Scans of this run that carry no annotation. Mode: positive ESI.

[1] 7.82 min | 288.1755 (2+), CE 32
84.0807/10  87.0555/35
98.0240/11  99.0079/15
209.1295/14  217.6442/44
218.1440/12  226.6495/100
227.1499/31  230.1380/15
231.6384/10  240.6462/18
242.9273/9  247.1512/11
249.6515/56  270.1606/11
398.2748/9  461.3003/30

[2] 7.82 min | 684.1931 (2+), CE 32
110.0715/7  120.0803/1
129.1023/2  130.0513/1
136.0758/1  147.0768/1
149.4775/1  171.0339/1
171.0624/1  171.1583/1
201.1239/1  684.1899/100
793.1630/1  807.0360/1
1327.3550/2  1328.3798/2
1345.3760/18  1346.3799/12

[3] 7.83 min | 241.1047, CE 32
55.0547/3  55.9350/4
71.9950/4  105.0343/13
165.9047/4  183.9122/63
196.9216/5  201.9249/17
211.0279/6  223.1637/8
226.9609/4  227.0206/19
227.9382/16  229.0021/23
229.9242/4  241.1047/100

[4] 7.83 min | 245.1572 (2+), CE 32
70.0654/29  81.0699/16
84.9597/16  113.0347/36
114.1021/22  120.0814/32
164.9006/15  183.9117/84
199.9430/27  201.9256/16
213.0186/16  213.9594/23
217.9540/37  218.8691/31
220.8845/18  231.0285/100
231.9699/26  236.1520/59

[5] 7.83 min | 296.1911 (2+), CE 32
110.0711/17  156.0769/9
195.8762/3  232.1766/7
232.6745/3  241.1808/12
241.6805/3  250.1860/94
250.6868/27  265.0202/4
273.1884/100  273.6899/32
281.0533/10  281.9113/5
283.0302/10  296.1917/75
299.0616/52  390.3005/6

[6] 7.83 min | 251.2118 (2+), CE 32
58.0655/19  81.0698/11
84.0809/16  84.9599/9
98.3387/9  98.9844/13
112.1127/23  188.9694/61
205.0860/11  206.9800/100
214.1705/20  218.9819/54
220.9969/14  236.9916/73
242.7002/66  243.2007/27
251.2121/46  373.2872/19

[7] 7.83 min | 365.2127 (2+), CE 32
74.0599/4  84.0450/4
84.0804/5  110.0715/100
111.0744/4  255.1782/17
255.6797/4  277.6891/19
278.1913/5  291.6830/12
300.6864/9  334.2379/6
336.9308/6  347.1894/4
417.3105/9  463.3205/6
592.3561/19  593.3595/5

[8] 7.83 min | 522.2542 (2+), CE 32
84.0443/25  84.0807/28
86.0965/30  87.0553/19
88.0392/22  110.0716/100
129.1026/30  183.1133/19
187.1448/20  201.1237/76
212.1396/22  240.1342/25
256.1288/45  284.1250/22
532.2791/41  661.3190/54
760.3850/81  761.3873/24

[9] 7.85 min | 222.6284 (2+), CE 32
120.5789/4  142.5735/9
199.6260/5  207.0325/9
209.0108/3  225.0430/100
227.0218/10

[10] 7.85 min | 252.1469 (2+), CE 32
84.0803/20  84.9594/31
110.0710/54  112.1120/23
131.0863/63  149.0880/35
156.0775/31  172.0924/100
186.0889/22  207.9801/48
213.0986/57  219.9811/25
229.1432/43  229.6445/25
234.1339/24  237.9061/20
243.1424/55  243.2002/42

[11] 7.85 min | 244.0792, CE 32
55.9349/7  131.0661/5
181.9171/18  185.9103/12
197.9450/5  199.9298/6
216.1954/6  218.8670/8
221.8771/6  226.0704/10
229.9312/11  244.0777/100

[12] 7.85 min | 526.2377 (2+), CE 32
84.0449/38  84.0806/41
86.0968/37  88.0396/20
110.0716/97  120.0804/20
129.1029/41  186.1246/15
201.1244/27  376.2832/14
421.3076/62  422.3105/22
463.3181/34  464.3214/18
504.2437/100  504.7423/36
635.3314/22  652.3657/18

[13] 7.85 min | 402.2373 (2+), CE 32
84.0443/6  84.0809/48
110.0715/16  129.1027/24
130.0865/7  147.1130/5
195.0873/5  299.2022/5
317.2106/5  332.1937/5
393.2271/5  402.2375/100
426.2710/10  444.2857/18
445.2859/3  511.2894/5
529.2985/5  639.3485/3

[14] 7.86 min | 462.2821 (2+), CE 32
70.0656/19  72.0808/12
74.0602/15  84.0442/24
84.0804/24  86.0965/22
110.0715/100  120.0798/13
129.1026/21  156.0767/22
203.1018/29  302.8105/13
396.7341/31  416.2579/45
444.2440/18  453.2779/58
453.7773/23  692.3799/23

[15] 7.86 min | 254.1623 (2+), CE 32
59.1153/29  68.7272/29
100.9457/32  114.1039/34
175.6159/32  240.9397/100
486.6281/37

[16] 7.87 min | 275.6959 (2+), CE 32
84.0811/19  87.0552/30
199.6435/17  212.1358/39
213.6413/30  214.6505/23
222.6467/97  223.1488/24
223.6531/13  237.6509/15
245.6493/100  246.1501/29
258.1815/31  266.6887/13
267.1813/14  275.6963/17
389.2821/16  435.2879/28

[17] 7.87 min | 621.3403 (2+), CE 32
86.0968/33  101.0707/16
110.0715/100  120.0808/66
129.1022/46  136.0756/24
156.0773/6  185.1640/6
201.1222/7  240.1380/6
579.2924/6  617.2996/12
617.5150/10  617.7188/10
617.9149/10  618.1204/7
618.3242/7  692.8394/10

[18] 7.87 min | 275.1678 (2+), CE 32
84.0809/11  87.0556/27
195.1445/12  199.6442/13
208.6503/11  212.1365/42
212.6389/9  213.6412/26
222.6470/100  223.1474/23
235.1422/9  242.9320/8
245.6496/94  246.1488/24
258.1832/21  260.9034/13
389.2795/14  435.2875/30

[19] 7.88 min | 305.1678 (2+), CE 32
84.0441/8  84.0803/19
103.0539/12  110.0715/23
112.1116/16  130.0498/10
131.0499/19  158.1600/16
201.8675/8  202.8727/28
218.8682/51  220.8854/31
234.8984/11  259.1616/44
259.6631/16  273.1622/10
282.1650/100  282.6676/37

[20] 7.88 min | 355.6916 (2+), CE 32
86.0963/13  110.0715/11
119.0498/9  123.0441/18
134.1184/10  147.0447/12
165.0552/15  281.1771/20
304.1786/100  304.6801/29
310.1812/8  327.1814/90
327.6817/24  332.6896/17
334.2398/21  338.1784/8
346.6869/14  355.6904/58

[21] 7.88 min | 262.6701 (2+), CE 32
60.0446/76  84.0802/19
84.9596/45  116.0703/30
120.0806/33  130.0659/18
174.9005/46  191.8782/13
192.9115/25  208.8851/26
220.9081/16  230.8913/18
248.9013/61  248.9675/40
308.2242/12  392.2784/32
437.3017/100  438.2995/21

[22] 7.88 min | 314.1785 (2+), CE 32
84.0807/16  91.0542/14
110.0714/62  129.1031/10
136.0760/18  152.0542/9
156.0770/59  172.6156/11
275.1240/14  282.0516/18
282.6760/13  300.0621/100
301.0586/18  302.8255/11
304.1479/14  305.1710/45
305.6759/15  319.1368/15

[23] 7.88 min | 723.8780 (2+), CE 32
101.0705/9  110.0717/63
120.0806/18  129.1025/37
136.0757/18  156.0768/8
186.1238/19  201.1238/7
214.1182/7  381.1702/7
460.2817/13  506.2758/6
694.8619/7  714.8677/7
715.3608/7  719.5938/8
723.8708/100  744.3779/7

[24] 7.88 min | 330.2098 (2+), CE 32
53.8874/8  60.0810/14
67.0545/12  84.0810/15
85.0285/100  109.1023/17
110.0714/55  133.1014/10
151.1139/22  156.0776/23
196.6770/8  198.0770/17
252.6565/9  253.1428/14
297.8778/12  315.8856/11
358.7959/10  504.3457/10

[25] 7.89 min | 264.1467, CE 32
68.0737/74  105.0654/81
143.0393/94  220.9996/93
255.1408/100

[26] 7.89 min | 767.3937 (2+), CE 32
110.0715/100  120.0809/18
129.1019/30  136.0753/22
186.1243/14  187.1448/7
195.0830/7  226.1204/7
264.2663/24  442.2650/6
696.3223/11  708.3061/6
723.3715/7  727.3440/7
743.8950/6  758.3941/27
758.8753/14  767.3889/76

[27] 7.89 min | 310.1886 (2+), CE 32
54.7395/34  81.0809/38
84.0809/56  84.2110/34
110.0719/89  110.2255/35
112.1127/46  130.0501/52
136.0771/53  147.0771/58
156.0779/47  208.8834/63
218.8693/57  261.8966/40
263.8990/51  264.8715/65
287.1854/100  296.9194/65

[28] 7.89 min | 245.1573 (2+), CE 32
70.0656/37  81.0702/24
84.9602/16  113.0350/41
114.1037/24  120.0813/28
175.1185/19  183.9120/82
194.1217/23  199.9448/24
213.0434/16  213.9604/32
214.1583/22  217.9543/34
220.8845/18  227.1449/25
231.0303/49  236.1485/100

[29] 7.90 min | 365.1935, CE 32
336.9320/1  347.1826/3
365.1936/100

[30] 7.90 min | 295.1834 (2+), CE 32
109.0642/3  110.0713/17
156.0771/3  208.8852/4
213.1510/3  236.8818/5
240.1723/12  248.9051/3
249.1780/67  249.6795/19
250.8949/6  263.1790/7
263.6764/4  268.9038/3
272.1806/100  272.6822/30
295.1853/66  388.2872/4

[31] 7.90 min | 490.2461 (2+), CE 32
84.0446/20  86.0966/84
87.0553/20  101.0710/17
110.0718/39  129.1019/10
136.0757/100  165.0544/37
182.0809/47  228.1349/15
237.0869/12  262.0712/14
279.0995/26  296.1233/29
312.1285/11  444.2870/10
446.2979/18  458.1989/10

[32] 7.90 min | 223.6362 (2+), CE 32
56.2568/3  56.2634/3
105.9347/3  110.0717/3
143.5813/21  144.0825/3
149.9622/4  156.0769/3
157.5782/5  195.9130/3
207.0324/38  208.0336/8
209.0112/17  210.0168/4
225.1473/4  226.0434/100
227.0221/53  228.0217/9

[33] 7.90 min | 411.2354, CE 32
72.0809/3  81.0699/3
84.0445/3  84.0806/4
110.0712/9  113.9625/4
120.0824/4  128.0700/3
249.1714/3  294.1707/4
295.1732/10  393.2253/17
411.2398/100

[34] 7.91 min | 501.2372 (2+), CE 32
84.0810/35  86.0964/51
87.0555/38  88.0392/27
110.0715/93  112.1121/32
136.0753/85  156.0783/20
159.0763/39  182.0798/34
201.1249/28  318.1056/21
341.1830/100  439.2452/27
457.2697/37  463.3204/21
543.7927/22  820.3705/20

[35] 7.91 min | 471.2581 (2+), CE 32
84.0446/10  84.0809/47
86.0966/13  110.0714/50
129.1023/45  136.0866/11
148.0606/12  156.0775/10
195.0884/13  201.1234/17
304.1517/13  388.7263/21
397.7283/21  426.2735/17
462.2526/59  462.7480/21
471.2573/100  511.2906/12

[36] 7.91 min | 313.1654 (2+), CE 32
85.9086/2  91.0544/24
110.0711/3  136.0765/3
149.0248/15  156.0775/7
265.0197/3  281.0506/28
283.0303/8  297.0450/8
298.9834/2  299.0616/100
299.1406/4  300.0637/6
313.1664/9  319.1396/4

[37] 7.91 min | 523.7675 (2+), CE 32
84.0444/10  84.0809/18
86.0962/9  110.0717/19
130.0870/8  139.1126/9
323.1966/18  349.2155/10
374.2697/29  416.2800/12
419.2910/100  420.2957/21
434.2966/11  461.3026/74
462.3057/17  478.2805/11
479.3029/10  505.2974/8

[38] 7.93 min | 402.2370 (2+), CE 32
84.0439/7  84.0809/40
110.0715/25  129.1026/25
130.0860/9  147.1120/5
195.0849/5  240.1349/4
253.0905/5  317.2087/4
363.5367/5  393.2323/5
396.2052/4  402.2392/100
426.2769/10  444.2870/14
476.2757/8  511.2845/5

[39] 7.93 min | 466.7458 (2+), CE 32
72.0810/70  74.0603/69
84.0442/37  86.0964/21
102.0550/24  118.0865/51
130.0656/24  140.0705/37
159.0928/100  203.1025/97
231.0975/50  269.1251/23
288.1591/23  351.1901/48
394.2090/55  408.2067/23
629.3164/29  702.3990/70

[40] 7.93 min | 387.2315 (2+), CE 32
84.0444/27  84.0805/9
86.0966/28  87.0555/9
101.0710/12  110.0714/100
132.1034/13  156.0766/43
197.1271/10  298.1408/8
335.2010/7  351.1513/7
364.2291/10  364.7324/7
369.1705/9  378.2211/7
378.7170/21  590.3958/7

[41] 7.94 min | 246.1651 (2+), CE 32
70.0652/6  85.0284/4
114.1023/8  165.9017/5
168.9254/10  183.8753/4
183.9126/100  185.9282/16
199.9437/36  201.9227/25
203.9387/18  213.9596/39
217.9076/4  217.9540/49
219.9335/4  224.1540/6
231.9689/23  237.1583/6

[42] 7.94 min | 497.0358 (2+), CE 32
70.0658/15  72.0810/19
84.0447/12  84.0810/40
86.0966/47  88.0399/19
110.0716/95  129.1030/29
130.0508/16  147.0782/19
156.0776/17  158.0934/14
186.0875/11  201.1234/100
479.3085/11  580.3412/13
580.6699/17  586.6777/19

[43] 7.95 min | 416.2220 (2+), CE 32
70.0653/16  72.0809/68
84.0447/16  86.0965/18
112.0870/16  115.0866/12
118.0865/60  130.0655/29
132.0814/12  159.0921/100
187.0864/18  287.1388/15
334.6792/39  335.1827/12
397.1830/35  482.2729/19
510.2659/33  696.3510/20

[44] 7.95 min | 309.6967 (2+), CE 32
84.0810/71  110.0715/100
129.1032/20  152.0570/18
153.0412/18  156.0777/26
208.8842/15  262.8952/14
266.1603/21  284.1710/28
291.6876/20  299.1995/24
300.1891/39  300.6908/71
301.1926/34  309.6964/81
317.2085/27  426.2767/20

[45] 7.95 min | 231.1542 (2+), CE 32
81.0699/19  84.0803/76
84.9605/26  105.0337/72
131.0847/22  170.9162/26
174.9004/22  183.9135/24
185.0058/25  193.1299/20
199.0237/49  200.1534/27
203.0168/35  213.0748/21
213.1418/67  217.0376/100
222.1487/92  222.6505/24

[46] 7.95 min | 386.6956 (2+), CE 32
84.0445/100  86.0965/79
101.0712/30  110.0719/18
129.0659/17  132.1021/42
141.0665/9  169.1347/11
197.1290/47  213.1250/12
241.1201/25  243.1329/27
248.1145/9  254.1493/13
257.1200/11  298.1389/25
367.1638/13  385.1713/10

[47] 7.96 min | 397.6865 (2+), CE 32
84.0445/19  86.0964/100
101.0706/14  112.1115/12
132.1022/22  156.1020/22
169.1341/13  197.1270/12
213.1234/16  319.1495/20
367.1770/20  375.6908/44
376.1896/15  441.1713/14
498.1878/11  508.2569/10
554.2493/15  637.2891/17

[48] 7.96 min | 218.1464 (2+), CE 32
71.0858/9  84.0809/27
99.0805/10  118.0759/16
131.0846/10  138.0916/62
138.5932/9  152.0892/21
161.0939/8  187.1468/9
188.1378/11  195.1438/100
195.6456/18  205.0122/15
209.1409/26  218.1477/47
258.1489/8  372.2520/7

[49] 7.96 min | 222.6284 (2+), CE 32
142.5735/3  207.0327/7
209.0115/3  225.0432/100
227.0219/10

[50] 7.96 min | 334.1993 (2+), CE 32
56.0500/26  57.4512/24
74.0600/100  84.0442/67
84.0808/64  85.0287/52
110.0715/24  112.1123/58
159.0922/62  172.8344/31
203.1030/28  215.9447/30
238.8302/28  302.7962/37
392.2789/43  397.1851/35
437.3029/61  566.3362/43

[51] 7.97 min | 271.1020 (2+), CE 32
54.5746/21  81.0703/22
84.9601/29  90.5745/21
90.9736/20  105.0338/33
153.0405/79  179.0025/43
197.0129/67  197.0791/24
200.9178/54  217.5544/22
225.0074/36  239.7576/25
256.9073/100  257.9074/26
371.1556/38

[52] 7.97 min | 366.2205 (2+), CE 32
84.0810/8  110.0715/78
129.8161/4  138.0561/9
168.0659/4  216.1237/6
256.1867/15  278.6954/17
279.1914/4  292.6954/11
301.7004/9  302.8045/5
336.2543/7  337.9334/5
366.2210/100  419.3192/7
420.3185/4  594.3686/16

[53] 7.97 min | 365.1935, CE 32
59.9336/13  84.0428/14
110.0714/21  218.8680/30
336.9319/43  365.1954/100

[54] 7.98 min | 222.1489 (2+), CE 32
81.0706/2  84.0812/7
120.5802/3  131.0845/3
142.5732/4  161.9637/3
199.6275/2  207.0342/7
207.9654/2  209.0127/4
213.1426/9  215.4809/2
224.9914/4  225.0431/100
227.0234/10

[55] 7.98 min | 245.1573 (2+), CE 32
70.0653/32  81.0701/25
112.0867/14  113.0343/13
114.1028/57  146.0945/13
175.1176/18  183.9118/25
194.1243/24  213.6411/16
214.1596/15  217.9535/16
218.8687/14  223.1436/29
227.1463/17  236.1515/100
236.6519/27  260.2002/17

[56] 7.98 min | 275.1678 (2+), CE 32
87.0556/37  186.1387/15
199.6449/31  208.6487/16
212.1356/36  213.6413/99
214.1434/30  222.6464/81
223.1487/18  226.1320/13
230.1635/14  236.6441/100
237.1463/24  245.6494/63
389.2795/25  390.2703/18
435.2856/43  515.2788/13

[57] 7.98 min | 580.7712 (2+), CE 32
84.0443/6  110.0714/14
120.0812/100  183.1501/7
249.1235/13  267.1345/25
320.6438/7  369.1691/21
411.7158/12  526.2380/11
549.7676/9  612.2912/8
640.2800/55  641.2839/12
684.2608/12  822.4248/14
850.4149/27  851.4196/11

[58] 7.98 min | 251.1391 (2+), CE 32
110.0714/22  148.0821/16
151.0688/14  152.0761/15
156.0764/14  171.0861/23
185.0819/11  188.9705/17
194.0871/10  206.9798/22
218.9814/16  219.1317/8
228.1367/46  228.6365/10
236.9913/20  242.1337/24
242.6988/10  251.1373/100

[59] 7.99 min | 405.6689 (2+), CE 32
70.0652/10  72.0806/13
86.0963/27  120.0810/24
162.1273/9  225.0956/17
240.1004/17  254.0961/9
304.1291/17  304.6206/27
318.1244/12  318.6230/20
327.1320/92  327.6344/19
334.2389/43  383.6758/100
384.1758/26  388.2847/24

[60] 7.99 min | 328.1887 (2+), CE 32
103.0538/4  105.0700/4
110.0714/20  131.0493/5
255.1665/4  264.1718/10
264.6725/5  273.1779/38
273.6780/15  282.1831/26
282.6852/9  296.1811/35
296.6816/15  305.1860/71
305.6874/25  319.1835/16
319.6839/6  328.1894/100

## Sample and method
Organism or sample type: Homo sapiens
MS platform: Thermo Q Exactive HF-X Orbitrap
Sample: birth outcome: Live birth; clinical group: low semen quality; material: seminal plasma; seminal quality: LSQ
Data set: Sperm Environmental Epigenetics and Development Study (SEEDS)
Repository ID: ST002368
